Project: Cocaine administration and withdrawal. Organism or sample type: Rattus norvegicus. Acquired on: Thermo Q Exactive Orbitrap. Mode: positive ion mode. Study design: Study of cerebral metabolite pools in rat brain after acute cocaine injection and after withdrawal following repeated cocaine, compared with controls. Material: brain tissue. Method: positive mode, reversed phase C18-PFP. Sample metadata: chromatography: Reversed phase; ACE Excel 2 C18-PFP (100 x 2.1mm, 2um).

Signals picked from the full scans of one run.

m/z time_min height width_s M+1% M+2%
892.8 0.64 4.8e4 4 - -
808.3 0.64 4.8e4 3 80 -
763.4 0.64 4.8e4 3 - -
560.0 0.64 4.8e4 4 - -
548.1 0.64 4.7e4 4 - -
742.9 0.64 4.6e4 3 - -
736.7 0.64 4.6e4 3 - -
617.4 0.64 4.5e4 3 - -
854.8 0.64 4.5e4 3 - -
964.5 0.64 4.5e4 2 - -
676.9 0.64 4.5e4 3 - -
941.2 0.64 4.4e4 2 92 -
747.1 0.64 4.4e4 2 - -
502.8 0.64 4.4e4 3 - -
863.0 0.64 4.4e4 3 - -
601.7 0.64 4.3e4 2 - -
875.9 0.64 4.3e4 2 - -
515.7 0.64 4.3e4 3 - -
863.8 0.64 4.3e4 3 - -
487.9 0.64 4.2e4 3 - -
685.4 0.64 4.2e4 2 - -
472.0 0.64 4.2e4 2 - -
805.7 0.64 4.1e4 4 - -
780.0 0.64 4.0e4 2 - -
926.6 0.64 4.0e4 2 - -
936.7 0.64 4.0e4 5 - -
815.1 0.64 4.0e4 5 - -
779.3 0.64 3.9e4 2 - -
636.5 0.64 3.9e4 3 - -
767.5 0.64 3.9e4 3 - -
702.4 0.64 3.8e4 3 - -
751.7 0.64 3.7e4 3 - -
813.8 0.64 3.7e4 2 - -
661.7 0.64 3.7e4 2 - -
789.6 0.64 3.6e4 3 - -
916.2 0.64 3.5e4 2 - -
915.1 0.64 3.5e4 4 - -
658.7 0.64 3.5e4 2 - -
770.8 0.64 3.5e4 6 - -
638.7 0.64 3.5e4 3 - -
731.5 0.64 3.5e4 3 - -
930.1 0.64 3.5e4 4 - -
760.6 0.64 3.4e4 4 - -
729.9 0.64 3.4e4 3 - -
603.2 0.64 3.3e4 3 - -
755.8 0.64 3.3e4 5 - -
733.7 0.64 3.2e4 3 - -
851.6 0.64 3.2e4 6 - -
557.0 0.64 3.2e4 8 - -
635.6 0.64 3.2e4 5 - -
688.4 0.64 3.2e4 6 - -
518.4 0.64 3.2e4 3 - -
710.6 0.64 3.1e4 4 - -
848.9 0.64 3.1e4 3 - -
820.9 0.64 3.1e4 4 - -
626.8 0.64 3.1e4 5 - -
371.1 0.64 3.1e4 2 - -
551.1 0.64 3.1e4 4 - -
463.7 0.64 3.0e4 3 - -
674.3 0.64 2.9e4 3 - -
619.1 0.64 2.9e4 5 - -
675.0 0.64 2.9e4 3 - -
318.2 0.65 1.1e5 1 - -
114.1 0.65 8.4e4 1 - -
885.8 0.65 7.9e4 1 37 -
924.4 0.65 7.3e4 2 51 -
752.6 0.65 7.0e4 1 - -
828.6 0.65 6.8e4 3 64 -
984.3 0.65 6.8e4 3 64 -
953.4 0.65 6.8e4 2 - -
315.8 0.65 6.6e4 2 - -
923.3 0.65 6.5e4 3 - -
998.4 0.65 6.3e4 4 59 -
991.9 0.65 6.3e4 3 - -
898.8 0.65 6.3e4 3 - -
970.4 0.65 6.1e4 3 - -
919.8 0.65 6.1e4 2 65 -
762.2 0.65 5.8e4 4 - -
981.4 0.65 5.6e4 2 - -
219.2 0.65 5.6e4 2 - -
950.4 0.65 5.5e4 3 - -
838.9 0.65 5.5e4 3 74 -
882.7 0.65 5.4e4 3 - -
780.8 0.65 5.4e4 2 - -
532.8 0.65 5.4e4 2 - -
966.3 0.65 5.2e4 3 - -
955.6 0.65 5.0e4 3 - -
624.9 0.65 4.8e4 3 - -
684.2 0.65 4.8e4 2 - -
900.5 0.65 4.7e4 3 - -
867.8 0.65 4.6e4 3 88 -
786.4 0.65 4.6e4 4 61 -
855.3 0.65 4.6e4 4 - -
940.0 0.65 4.5e4 4 - -
542.1 0.65 4.5e4 3 - -
871.8 0.65 4.4e4 3 - -
203.1 0.65 4.3e4 3 - -
769.7 0.65 4.2e4 3 - -
549.9 0.65 4.2e4 4 - -
712.8 0.65 4.2e4 4 - -
791.2 0.65 4.2e4 3 - -
920.5 0.65 4.2e4 3 - -
922.3 0.65 4.1e4 3 - -
657.8 0.65 4.1e4 3 - -
507.9 0.65 4.1e4 3 - -
858.8 0.65 4.0e4 5 - -
792.3 0.65 4.0e4 3 - -
756.8 0.65 4.0e4 4 - -
251.4 0.65 3.8e4 4 - -
928.8 0.65 3.6e4 6 - -
615.4 0.65 3.5e4 4 - -
902.7 0.65 3.5e4 4 - -
935.9 0.65 3.4e4 3 - -
905.1 0.65 3.3e4 3 - -
847.8 0.65 3.2e4 2 - -
201.1 0.65 1.1e5 1 - -
267.1 0.65 9.9e4 1 - -
947.0 0.65 8.1e4 2 - -
774.4 0.65 7.5e4 2 - -
664.6 0.65 7.4e4 4 - -
574.8 0.65 7.2e4 3 60 -
715.5 0.65 7.2e4 2 - -
977.6 0.65 7.0e4 3 54 -
590.8 0.65 6.8e4 2 37 -
283.1 0.65 6.4e4 2 - -
606.8 0.65 6.3e4 4 - -
539.7 0.65 6.3e4 3 - -
935.2 0.65 6.2e4 3 - -
481.7 0.65 6.1e4 2 - -
967.6 0.65 6.0e4 3 - -
108.0 0.65 5.9e4 1 - -
801.6 0.65 5.8e4 4 - -
874.0 0.65 5.6e4 3 56 -
948.9 0.65 5.5e4 3 - -
623.0 0.65 5.5e4 3 - -
612.0 0.65 5.5e4 3 - -
680.1 0.65 5.5e4 3 - -
917.2 0.65 5.3e4 3 - -
302.0 0.65 5.3e4 3 - -
798.9 0.65 5.2e4 2 55 -
987.6 0.65 5.1e4 3 - -
704.8 0.65 5.1e4 3 - -
985.9 0.65 4.9e4 3 - -
972.7 0.65 4.8e4 3 - -
644.6 0.65 4.8e4 4 - -
911.5 0.65 4.7e4 1 - -
937.8 0.65 4.7e4 2 - -
740.6 0.65 4.4e4 4 - -
497.7 0.65 4.4e4 3 - -
934.1 0.65 4.3e4 4 - -
731.9 0.65 4.2e4 3 - -
906.9 0.65 4.2e4 4 - -
717.0 0.65 3.8e4 4 - -
536.2 0.65 3.8e4 2 - -
656.8 0.65 3.7e4 5 - -
540.8 0.65 3.7e4 6 - -
516.7 0.65 3.6e4 8 - -
553.8 0.65 3.5e4 4 - -
932.9 0.65 3.3e4 3 - -
645.9 0.65 3.3e4 4 - -
910.7 0.65 3.3e4 4 - -
895.7 0.65 3.2e4 5 - -
634.0 0.65 3.0e4 4 - -
945.1 0.65 3.0e4 4 - -
889.1 0.65 2.9e4 2 - -
819.9 0.65 2.8e4 3 - -
637.9 0.65 2.8e4 1 - -
523.7 0.66 9.5e4 1 40 -
271.8 0.66 9.2e4 2 - -
433.7 0.66 8.4e4 2 - -
847.2 0.66 7.4e4 4 - -
340.9 0.66 7.2e4 2 - -
455.1 0.66 6.8e4 3 - -
971.3 0.66 6.5e4 3 74 -
946.0 0.66 5.5e4 3 - -
665.0 0.66 5.5e4 2 - -
961.0 0.66 5.3e4 3 - -
837.9 0.66 5.1e4 2 - -
465.9 0.66 4.6e4 2 - -
741.8 0.66 4.2e4 6 - -
837.0 0.66 3.6e4 3 - -
575.1 0.66 3.2e4 4 - -
642.8 0.66 3.1e4 5 - -
768.8 0.66 3.1e4 1 - -
567.3 0.66 2.9e4 5 - -
826.6 0.66 2.8e4 4 - -
130.2 0.66 1.0e5 3 - -
293.8 0.66 5.3e4 1 - -
431.0 0.66 4.9e4 3 - -
412.9 0.66 3.7e4 4 - -
272.9 0.67 9.4e4 3 - -
285.3 0.67 8.2e4 3 - -
270.0 0.67 6.4e4 2 - -
363.0 0.68 6.5e4 2 - -
306.1 0.68 5.4e4 2 - -
291.1 0.68 5.3e4 2 - -
312.9 0.68 5.1e4 2 - -
174.1 0.69 9.1e4 2 - -
349.0 0.69 7.6e4 2 - -
252.2 0.69 6.6e4 4 18 -
